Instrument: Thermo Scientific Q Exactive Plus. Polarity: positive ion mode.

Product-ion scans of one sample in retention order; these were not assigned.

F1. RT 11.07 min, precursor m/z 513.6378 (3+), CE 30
110.036/1671 133.086/4401 149.024/3293 177.112/2059 193.050/9486 194.053/903 199.125/527 221.139/972 229.652/526 237.076/9999 238.079/1226 251.665/529 281.102/528 634.893/682 643.409/532 643.909/507 665.420/850 761.441/576

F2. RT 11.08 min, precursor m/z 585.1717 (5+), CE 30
207.639/1704 221.139/9999 229.652/3008 243.152/3886 251.665/2900 265.165/2680 273.678/2153 283.175/1643 295.692/1938 317.705/1730 353.217/1651 578.562/3559 578.763/3798 578.962/1811 581.768/1960 581.967/3264 582.168/3923 582.369/2326

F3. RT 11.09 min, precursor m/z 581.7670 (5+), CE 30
207.638/1865 221.139/9999 221.641/1870 229.652/2863 243.152/3252 243.654/1109 251.665/2342 265.165/2768 270.840/1791 273.678/2324 283.175/1770 285.515/1618 295.691/1424 300.191/1402 305.866/1207 309.193/1509 317.704/1712 353.218/1229

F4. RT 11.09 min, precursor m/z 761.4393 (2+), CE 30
110.036/1955 117.091/283 133.086/3049 149.023/1888 177.112/1055 193.050/4440 221.139/454 237.076/9999 238.079/945 281.102/1276 325.129/554 369.156/410 743.924/467 744.420/316 752.927/994 753.430/630 761.441/3313 1268.776/536

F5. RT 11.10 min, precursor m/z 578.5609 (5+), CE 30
199.125/6010 207.638/1610 221.139/9999 221.640/1750 229.652/3191 243.152/3991 251.665/2771 265.165/3208 270.840/1616 273.677/1876 283.175/1831 295.691/1150 309.192/1217 314.866/1289 317.705/1373 327.200/1179 575.760/1171 575.956/1415

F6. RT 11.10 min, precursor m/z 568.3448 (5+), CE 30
199.125/8285 199.627/1669 219.123/1055 221.139/9999 221.640/1651 243.151/3620 243.652/1452 251.665/1032 265.164/2438 283.175/2018 309.190/1157 327.200/1559 371.229/956 415.254/998 564.603/1371 564.849/1852 635.390/1068 679.415/1022

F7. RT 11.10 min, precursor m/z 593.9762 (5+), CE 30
207.065/5239 221.139/9999 221.641/1478 229.652/2632 243.152/3391 251.665/3217 265.165/2442 273.678/2201 283.175/1489 295.691/1604 353.217/1498 587.168/1924 587.367/4597 587.568/3701 590.571/3244 590.773/4572 590.972/4108 591.172/1756

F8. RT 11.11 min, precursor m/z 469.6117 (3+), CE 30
110.036/9999 110.538/1293 133.086/4543 149.024/1119 176.076/1029 177.112/1638 193.050/1892 237.076/1012 251.120/705 273.134/957 281.102/1964 295.147/1322 317.160/1388 325.128/1535 339.174/750 356.267/882 369.154/1299 413.181/817

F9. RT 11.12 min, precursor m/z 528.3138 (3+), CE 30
110.036/1714 124.081/494 133.086/4401 149.023/3098 177.112/1998 193.050/8813 194.053/895 199.125/488 221.139/940 237.076/9999 238.079/1191 251.665/485 281.102/541 656.907/488 657.407/469 665.420/855 665.921/464 687.432/657

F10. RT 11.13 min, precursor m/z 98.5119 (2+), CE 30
55.055/831 57.935/1136 67.826/4317 67.830/1275 70.066/1354 71.050/871 76.740/661 79.055/3249 81.070/9999 87.004/1675 97.009/935 100.311/844 113.963/1045 131.974/1013 134.271/650 135.261/712 181.045/635 195.563/685

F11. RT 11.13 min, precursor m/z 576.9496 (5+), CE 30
199.125/7392 199.627/1396 207.065/7328 212.133/920 219.123/803 221.139/9999 221.639/1257 229.652/767 237.076/815 243.151/3039 243.653/910 265.165/2824 283.176/2279 309.191/1378 327.202/1554 371.228/1021 415.255/1157 459.281/733

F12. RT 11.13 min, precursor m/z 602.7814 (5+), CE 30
207.639/1728 221.139/9999 229.652/2907 243.151/4284 251.665/2861 265.164/2673 273.678/1633 283.175/1815 285.516/1835 295.692/1920 595.971/2656 596.172/5195 596.372/4860 596.574/1987 599.378/4543 599.578/8427 599.779/5585 599.978/3195

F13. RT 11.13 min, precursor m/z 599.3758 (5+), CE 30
207.638/1960 221.139/9999 221.640/1500 229.652/3193 243.151/3838 251.665/3901 265.165/2822 273.678/2147 283.175/1639 285.515/1572 291.191/1147 295.691/2204 300.192/1233 309.192/1382 317.705/1197 327.202/1274 328.711/1130 397.242/1136

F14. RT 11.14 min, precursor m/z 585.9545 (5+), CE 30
212.134/768 221.139/9999 221.640/1545 239.149/759 243.152/3359 243.652/961 251.665/703 265.165/3195 283.176/2307 309.192/1120 327.202/1204 353.217/917 371.228/1095 415.253/1094 459.281/925 503.307/808 578.564/710 591.362/784

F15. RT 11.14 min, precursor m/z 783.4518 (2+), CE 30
110.036/2445 117.091/380 133.086/3462 149.023/1858 177.112/1354 193.050/4543 221.139/518 237.076/9999 238.079/895 281.102/2428 325.128/755 369.154/665 765.935/422 766.438/423 774.940/953 775.444/825 783.454/4047 1312.804/470

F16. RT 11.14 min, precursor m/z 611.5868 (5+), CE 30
221.139/9999 221.640/1603 229.652/2348 243.151/3249 251.665/2715 265.165/2303 273.678/1847 283.175/1526 300.191/1490 317.704/1522 604.779/2289 604.978/4909 605.179/3703 605.380/2002 608.183/2998 608.384/6347 608.584/5073 608.785/2457

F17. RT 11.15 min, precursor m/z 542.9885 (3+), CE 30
124.081/504 133.086/4675 149.024/3418 177.112/2208 193.050/9999 194.053/937 199.125/514 221.139/1070 229.652/477 237.076/8695 238.079/1029 251.665/566 281.102/679 678.919/595 687.434/901 687.935/601 709.446/871 709.947/523

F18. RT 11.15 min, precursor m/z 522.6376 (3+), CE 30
110.036/3112 117.091/629 124.080/940 131.070/737 133.086/6918 146.093/780 149.023/3154 155.099/596 177.112/3247 193.049/7319 194.052/796 199.125/959 221.138/1531 237.076/9999 238.080/1540 243.152/693 281.102/1522 283.175/532

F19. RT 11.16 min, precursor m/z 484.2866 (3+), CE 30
110.036/9999 110.538/1103 133.086/4367 149.023/983 176.075/745 177.112/1874 193.050/1788 221.138/753 237.076/1158 273.133/693 281.102/1999 295.146/958 317.159/995 325.129/1496 339.173/893 369.154/1169 413.181/693 472.936/604

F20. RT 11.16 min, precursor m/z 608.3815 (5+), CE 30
221.138/9999 221.640/1518 229.652/3012 243.151/4790 251.665/3940 265.165/2907 270.840/1576 273.678/2851 283.175/1704 285.516/1416 295.691/2395 300.192/1278 309.192/1764 314.866/1451 317.703/1561 327.202/1261 353.217/1431 608.384/1780

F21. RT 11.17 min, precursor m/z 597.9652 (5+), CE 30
221.139/9999 221.640/1177 229.652/1774 239.149/927 243.151/3347 243.653/1161 251.665/1178 256.163/1141 265.165/3532 270.840/1434 283.174/2021 285.515/1664 287.177/1029 300.191/908 309.191/1572 327.202/1099 353.217/967 371.227/1092

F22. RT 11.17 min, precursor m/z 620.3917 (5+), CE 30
221.139/9154 229.652/2289 243.151/3108 251.665/2447 265.165/2179 273.678/2141 283.175/1691 295.691/1598 613.584/2505 613.784/4787 613.983/4328 614.184/2331 616.988/4589 617.188/9999 617.388/6879 617.588/4052 617.788/1570 620.394/1688

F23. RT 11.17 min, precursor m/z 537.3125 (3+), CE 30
117.091/414 131.070/395 133.086/5073 149.023/2436 177.112/2138 193.049/6157 194.053/568 199.125/702 221.138/1213 229.652/497 237.076/9999 238.079/1169 243.151/536 251.664/349 281.102/748 325.127/424 678.919/438 687.436/431

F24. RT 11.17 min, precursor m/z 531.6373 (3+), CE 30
110.036/2300 117.091/405 124.081/654 131.070/425 133.086/5097 146.094/365 149.023/2350 155.099/518 177.112/2741 193.050/5219 194.053/486 199.125/659 221.139/1361 229.652/345 237.076/9999 238.079/1089 243.151/463 281.102/746

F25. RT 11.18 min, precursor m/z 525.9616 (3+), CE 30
110.036/2512 117.091/590 124.081/1123 133.086/7089 134.089/454 146.094/687 149.023/2226 155.099/789 168.107/481 177.112/3493 193.049/4775 194.053/539 199.125/1267 221.139/1878 237.076/9999 238.079/1170 243.151/475 281.102/1113

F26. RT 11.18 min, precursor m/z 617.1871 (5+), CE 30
221.138/9999 221.640/1704 229.652/2453 243.151/4023 251.665/2627 256.165/1348 265.165/3230 270.839/1676 273.677/1348 283.175/1782 285.515/1202 291.190/1254 295.691/1578 309.192/1697 317.705/1758 327.201/1153 353.218/1433 613.579/1196

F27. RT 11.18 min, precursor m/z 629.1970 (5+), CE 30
221.139/9999 229.652/3010 243.152/3413 251.665/3017 265.164/2568 270.839/1573 273.677/2038 283.175/1781 317.704/1758 622.388/2920 622.588/4946 622.789/3596 622.989/1881 625.794/4692 625.993/8124 626.194/6450 626.393/3581 723.447/1579

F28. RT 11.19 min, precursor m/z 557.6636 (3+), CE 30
124.081/419 133.086/4428 149.024/3012 177.112/1960 193.050/8134 194.053/747 199.125/480 221.139/947 229.652/367 237.076/9999 238.079/1132 251.665/442 281.102/721 325.129/388 700.932/543 709.446/1035 709.948/605 731.460/448

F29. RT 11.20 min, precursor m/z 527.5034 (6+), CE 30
221.139/9999 221.640/1588 229.652/2048 237.076/8456 243.151/3257 251.665/2374 265.164/2651 273.678/1426 281.102/1864 283.176/2003 285.516/1174 300.190/1211 309.191/1354 327.202/1164 371.227/1256 459.282/1316 466.931/1374 472.610/1215

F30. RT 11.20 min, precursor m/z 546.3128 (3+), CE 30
117.091/381 124.081/573 131.070/401 133.086/4763 146.094/390 149.023/2469 155.099/504 177.112/2346 193.049/5341 194.053/453 199.125/838 221.138/1249 229.652/342 237.076/9999 238.079/1128 243.152/550 265.165/347 281.102/732

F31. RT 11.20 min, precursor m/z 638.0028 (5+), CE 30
221.138/9438 229.652/2312 243.151/3313 251.665/2583 265.165/2627 273.678/2092 283.175/1782 295.691/1737 317.704/1716 631.393/5468 631.594/3713 631.796/1981 634.598/4968 634.799/9999 634.998/8466 635.199/4841 635.395/2323 638.004/2964

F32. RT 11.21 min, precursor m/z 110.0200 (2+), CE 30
76.181/7001 80.404/9999 83.623/8227 199.675/7846

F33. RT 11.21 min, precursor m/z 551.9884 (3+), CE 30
117.091/458 124.080/449 133.086/4731 149.023/2450 177.112/2351 193.049/5917 194.053/464 199.125/720 221.138/1100 229.651/410 237.076/9999 238.079/1121 243.152/541 251.665/481 265.165/379 281.102/1145 325.128/467 709.442/450

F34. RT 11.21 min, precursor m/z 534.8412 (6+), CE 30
221.138/9999 221.640/1400 229.652/2398 237.076/2208 243.152/3681 243.655/1067 251.665/2217 265.165/2680 270.840/1249 273.677/1466 283.176/2027 295.691/1473 300.192/1416 309.191/1498 327.199/1185 339.718/1130 371.228/1044 415.253/1132

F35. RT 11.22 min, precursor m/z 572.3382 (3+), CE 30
124.080/387 133.086/4170 149.023/2754 177.112/1983 193.049/6176 194.053/558 199.125/452 221.139/928 237.076/9999 238.079/1061 273.678/376 281.102/691 325.128/451 722.945/632 723.446/381 731.458/1269 731.960/729 753.472/381

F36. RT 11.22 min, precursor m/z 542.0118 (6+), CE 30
229.652/2075 237.076/9999 243.152/5131 251.665/2458 265.165/3696 273.678/1853 281.102/2378 283.175/2256 285.516/1380 300.191/1318 309.191/1701 327.201/2038 353.217/1617 371.227/1288 481.610/1618 608.385/1268 635.392/1300 687.435/1556

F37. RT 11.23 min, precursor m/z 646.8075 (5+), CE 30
229.652/3003 243.152/4782 251.665/2907 265.165/3115 273.678/2435 283.175/2605 309.192/2116 317.704/2092 327.201/2322 615.282/3047 640.198/2849 640.398/4211 640.599/2148 643.405/4753 643.605/9999 643.804/8725 644.004/4790 644.205/2475

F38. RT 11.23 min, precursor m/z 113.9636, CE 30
54.218/3091 57.843/3620 59.361/3589 68.348/5429 68.352/9301 92.692/3313 97.424/9999

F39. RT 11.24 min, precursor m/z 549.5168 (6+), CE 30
229.652/5209 237.076/2480 243.152/9999 251.664/5707 265.165/7529 270.840/2893 273.678/3332 283.174/4387 285.516/2719 295.690/2744 300.191/2472 309.191/4008 317.705/2863 327.201/3381 353.217/3029 397.244/2344 459.282/2430 635.388/2350

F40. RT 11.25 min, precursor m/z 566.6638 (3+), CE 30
124.081/915 131.070/565 133.086/6474 146.094/626 149.023/2812 155.099/595 177.112/3327 193.049/5610 199.125/922 221.138/1709 229.652/468 237.076/9999 238.080/951 243.152/868 265.165/551 281.102/1691 325.129/591 731.453/478

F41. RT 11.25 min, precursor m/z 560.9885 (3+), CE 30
117.091/761 124.081/1876 131.070/727 133.086/9999 146.094/1159 149.023/2242 155.099/1241 168.107/707 177.112/5336 193.049/3796 199.125/1987 221.139/2881 229.652/845 237.076/7944 238.079/801 243.151/1092 265.165/961 281.102/1266

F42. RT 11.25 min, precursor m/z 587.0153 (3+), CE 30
133.086/3791 149.023/2485 177.112/1872 193.049/6410 194.053/678 199.125/511 221.138/821 237.076/9999 238.079/1389 281.102/817 325.129/440 369.154/369 581.676/371 744.955/424 745.460/372 753.472/788 753.973/885 754.474/443

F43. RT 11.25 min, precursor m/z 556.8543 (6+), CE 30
229.652/3742 237.076/9999 243.151/4731 251.665/2544 265.165/4687 270.841/1647 273.677/2324 281.102/2624 283.175/2395 285.516/1964 309.190/1968 327.202/1666 353.217/2075 501.960/2079 503.307/1681 551.178/2041 591.359/1671 635.390/1683

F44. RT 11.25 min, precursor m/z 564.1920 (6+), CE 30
243.151/9999 243.653/2861 251.665/7123 265.164/6401 273.678/3332 283.175/4912 285.516/3391 295.691/3725 300.192/3999 309.192/4052 353.217/4138 547.333/2876 558.353/3125 558.518/4841 558.685/5703 635.392/3318 679.416/2888 740.463/2832

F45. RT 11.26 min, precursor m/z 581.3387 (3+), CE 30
124.081/527 131.070/429 133.086/4760 149.023/2319 155.099/493 177.112/2459 193.049/5566 194.053/446 199.125/760 221.139/1274 237.076/9999 238.079/1091 243.152/612 251.665/426 281.102/1048 325.128/427 369.153/428 753.472/423

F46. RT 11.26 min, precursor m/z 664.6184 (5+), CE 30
229.652/2978 243.152/6059 243.653/1898 251.665/2297 265.164/5888 283.175/3606 309.191/2656 327.201/2680 353.217/2649 371.229/2223 415.254/1767 657.809/4682 661.016/3554 661.215/9037 661.413/9999 661.613/5380 664.616/5673 760.225/1708

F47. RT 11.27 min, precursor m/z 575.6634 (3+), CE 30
124.081/1421 131.070/688 133.086/8622 146.094/851 149.023/2345 155.099/926 175.097/553 177.112/4560 193.050/4260 199.125/1500 221.139/2279 229.652/760 237.076/9999 238.079/1039 243.152/864 251.664/544 265.164/781 281.102/1474

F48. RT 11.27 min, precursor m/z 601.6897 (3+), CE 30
133.086/3842 149.023/2269 177.112/1904 193.049/5898 194.053/436 199.125/530 221.139/889 229.652/498 237.076/9999 238.079/1047 251.665/431 281.102/898 325.129/451 369.154/388 596.016/500 766.970/489 775.484/1241 775.986/640

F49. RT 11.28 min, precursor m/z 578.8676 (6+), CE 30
243.152/8919 251.664/4858 265.165/6229 273.679/3595 283.175/3573 295.692/3138 309.191/3083 317.705/2688 327.202/3049 353.216/2765 560.406/9999 561.413/3282 573.193/7447 573.359/6091 576.032/4834 576.197/3417 652.411/3236 679.418/2828

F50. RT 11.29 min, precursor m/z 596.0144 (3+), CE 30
124.081/525 131.070/550 133.086/5815 149.023/2429 155.099/573 177.112/2925 193.049/5502 199.125/936 221.138/1559 229.652/638 237.076/9999 238.079/1088 243.151/655 251.665/543 265.164/542 281.102/1345 325.128/531 775.482/485

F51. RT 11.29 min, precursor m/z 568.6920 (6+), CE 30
237.076/9999 243.152/7338 243.652/1926 251.665/2206 265.164/5903 270.840/1363 281.102/1863 283.175/3659 309.192/2257 327.202/2846 353.217/2717 371.228/2761 397.244/1343 415.254/2348 459.280/1850 547.332/1395 591.360/1643 679.414/1500

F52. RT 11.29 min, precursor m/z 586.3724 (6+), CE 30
243.151/7962 251.664/5217 265.165/6675 273.677/4116 281.103/6269 283.175/4810 295.691/2948 309.191/3309 325.128/3420 462.203/9999 463.210/5598 545.986/3589 580.531/3673 580.699/5107 580.866/3160 583.367/3151 652.409/3253 753.473/3823

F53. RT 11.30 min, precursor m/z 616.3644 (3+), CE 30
133.086/4011 149.023/2075 177.112/1997 193.050/5366 194.053/456 199.125/581 221.139/1011 237.076/9999 238.079/995 251.665/482 281.102/944 325.128/503 610.691/699 611.024/483 616.366/587 788.984/510 797.498/1328 797.999/854

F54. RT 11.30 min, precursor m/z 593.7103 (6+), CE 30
251.665/7758 265.165/9999 273.679/6450 283.175/8027 285.516/4328 309.192/6113 317.703/3933 327.202/4970 353.217/5205 371.228/3950 415.253/3940 587.872/4763 588.036/7431 588.200/3942 590.710/3918 590.875/5659 591.042/3886 591.363/3877

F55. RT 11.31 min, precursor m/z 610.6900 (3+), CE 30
131.070/679 133.086/8568 146.094/798 149.024/2235 155.099/729 177.112/4736 193.050/4689 199.125/1503 221.139/2561 229.652/800 237.076/9999 238.080/979 243.152/1208 251.665/787 265.165/707 281.102/1421 325.129/685 797.501/615

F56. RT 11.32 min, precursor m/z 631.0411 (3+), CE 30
133.086/3891 149.023/2115 177.112/2149 193.050/5644 194.053/487 199.125/491 221.139/1071 229.652/494 237.076/9999 238.079/1007 251.665/517 281.102/1037 325.129/510 369.155/460 625.366/652 631.043/629 819.511/1307 820.014/903

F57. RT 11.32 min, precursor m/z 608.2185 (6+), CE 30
251.665/5703 265.165/8520 273.678/5434 283.175/6352 303.169/3527 309.191/5068 327.202/3437 591.361/5258 602.381/4995 602.546/6987 602.713/9623 602.875/3615 605.218/3493 605.383/9999 605.544/4851 605.715/4699 679.419/3693 696.434/4912

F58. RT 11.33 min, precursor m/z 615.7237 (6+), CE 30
265.165/9979 273.679/5571 281.102/9477 283.175/7470 309.192/5991 325.129/6640 327.202/6093 353.217/5307 371.228/4931 610.051/8788 610.214/5058 610.691/9999 611.025/5976 612.725/5410 612.888/8334 613.053/8437 797.499/6210 798.000/4428

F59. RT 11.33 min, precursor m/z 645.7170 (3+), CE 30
133.086/3757 149.023/2221 177.112/2079 193.050/6259 194.053/682 199.125/527 221.139/997 229.652/453 237.076/9999 238.079/1204 251.665/426 281.102/1082 325.128/577 640.041/596 640.375/764 645.717/637 841.524/867 842.025/1067

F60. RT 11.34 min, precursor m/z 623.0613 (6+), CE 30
265.165/8659 273.678/3817 283.175/5302 285.515/3152 300.191/3343 309.191/4861 327.201/4228 353.216/3515 397.244/2994 468.215/4422 605.298/4087 617.222/5362 617.388/8130 617.551/5484 619.898/3038 620.060/7961 620.226/9999 620.390/7972
